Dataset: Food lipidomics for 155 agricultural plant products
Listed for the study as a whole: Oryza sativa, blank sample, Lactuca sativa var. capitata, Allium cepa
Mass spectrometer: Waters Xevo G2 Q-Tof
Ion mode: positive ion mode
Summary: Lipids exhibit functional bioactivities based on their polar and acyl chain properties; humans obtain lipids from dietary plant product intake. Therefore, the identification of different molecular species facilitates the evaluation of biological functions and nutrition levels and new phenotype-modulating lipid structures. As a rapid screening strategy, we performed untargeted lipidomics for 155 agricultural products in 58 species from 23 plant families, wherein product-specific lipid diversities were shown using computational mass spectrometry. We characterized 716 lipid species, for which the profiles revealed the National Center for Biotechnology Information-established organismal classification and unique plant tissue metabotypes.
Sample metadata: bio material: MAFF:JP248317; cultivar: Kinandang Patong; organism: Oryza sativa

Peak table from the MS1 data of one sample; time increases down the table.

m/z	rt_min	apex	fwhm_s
225.1129	14.07	7.6e2	2
165.0868	14.07	6.6e2	3
190.9583	14.07	1.4e3	27
195.1020	14.07	8.8e2	4
115.0780	14.07	7.5e2	2
171.1505	14.08	1.2e3	6
215.1269	14.08	8.8e2	4
129.1040	14.09	6.7e2	5
171.1002	14.10	9.7e2	4
111.0801	14.10	6.2e2	6
245.1405	14.10	8.9e2	3
255.1286	14.10	6.3e2	3
114.0921	14.10	6.1e2	1
201.1109	14.10	1.0e3	3
237.1503	14.10	8.1e2	2
253.1426	14.11	1.5e3	2
288.1780	14.11	9.4e2	3
237.1465	14.11	1.3e3	3
199.0929	14.11	7.0e2	2
179.1069	14.11	6.4e2	7
223.1378	14.12	9.1e2	2
262.1675	14.12	9.0e2	5
139.0770	14.12	7.2e2	3
157.0818	14.13	9.5e2	2
261.1515	14.13	6.9e2	1
229.1454	14.13	1.4e3	4
225.1471	14.13	9.9e2	3
213.1457	14.13	8.5e2	2
241.1451	14.13	8.4e2	8
225.1094	14.13	6.4e2	1
197.1180	14.13	1.1e3	8
201.1152	14.13	1.1e3	5
245.1384	14.13	6.0e2	3
255.1599	14.14	1.2e3	6
274.1652	14.14	8.3e2	2
251.1327	14.14	7.1e2	4
243.1262	14.14	6.2e2	3
193.1215	14.14	1.2e3	5
115.0763	14.14	7.0e2	7
149.0251	14.14	7.0e2	4
183.1038	14.15	1.5e3	4
253.1431	14.15	1.1e3	3
262.1629	14.15	1.0e3	3
269.1773	14.15	6.8e2	2
229.1059	14.15	6.1e2	4
391.2822	14.15	6.1e2	2
188.9583	14.15	1.4e3	9
187.0974	14.15	6.8e2	8
157.0864	14.16	1.3e3	5
279.1604	14.16	8.7e2	5
325.1714	14.16	8.4e2	2
227.1992	14.16	8.3e2	2
185.0792	14.16	7.2e2	2
107.0831	14.16	6.3e2	2
267.1445	14.16	1.1e3	3
253.1813	14.16	8.9e2	2
251.1846	14.16	7.0e2	2
269.1418	14.16	6.3e2	3
213.1496	14.16	8.8e2	2
217.1093	14.16	6.9e2	3
215.1323	14.17	6.7e2	4
171.0991	14.17	1.0e3	3
181.0862	14.17	6.7e2	4
309.1638	14.18	7.6e2	2
237.1508	14.18	8.3e2	4
195.1367	14.19	9.2e2	8
229.1470	14.19	1.4e3	1
228.1975	14.19	1.1e3	4
239.1292	14.19	9.5e2	2
223.1328	14.19	8.1e2	12
195.1103	14.19	7.0e2	2
197.1147	14.19	1.2e3	2
171.1480	14.19	1.0e3	6
203.0891	14.19	8.8e2	2
125.0968	14.19	8.1e2	3
255.1544	14.19	7.5e2	2
244.1565	14.20	1.3e3	3
262.1663	14.20	8.3e2	2
391.2879	14.20	6.0e2	3
109.0651	14.20	7.3e2	2
199.0958	14.20	6.9e2	4
155.1144	14.20	6.5e2	3
185.0785	14.20	6.2e2	1
195.1250	14.20	6.1e2	3
274.1632	14.21	8.9e2	2
272.1562	14.21	6.6e2	2
283.1562	14.21	6.2e2	7
311.1810	14.21	9.2e2	2
239.1246	14.21	8.6e2	2
215.1258	14.21	8.2e2	3
165.0886	14.21	7.5e2	2
213.1480	14.22	1.3e3	3
245.1376	14.22	1.1e3	2
151.1121	14.22	6.3e2	2
183.1399	14.22	6.0e2	4
255.1611	14.23	1.1e3	4
197.1171	14.23	8.2e2	2
119.0889	14.23	6.3e2	3
260.1517	14.23	1.4e3	9
251.1851	14.23	1.0e3	2
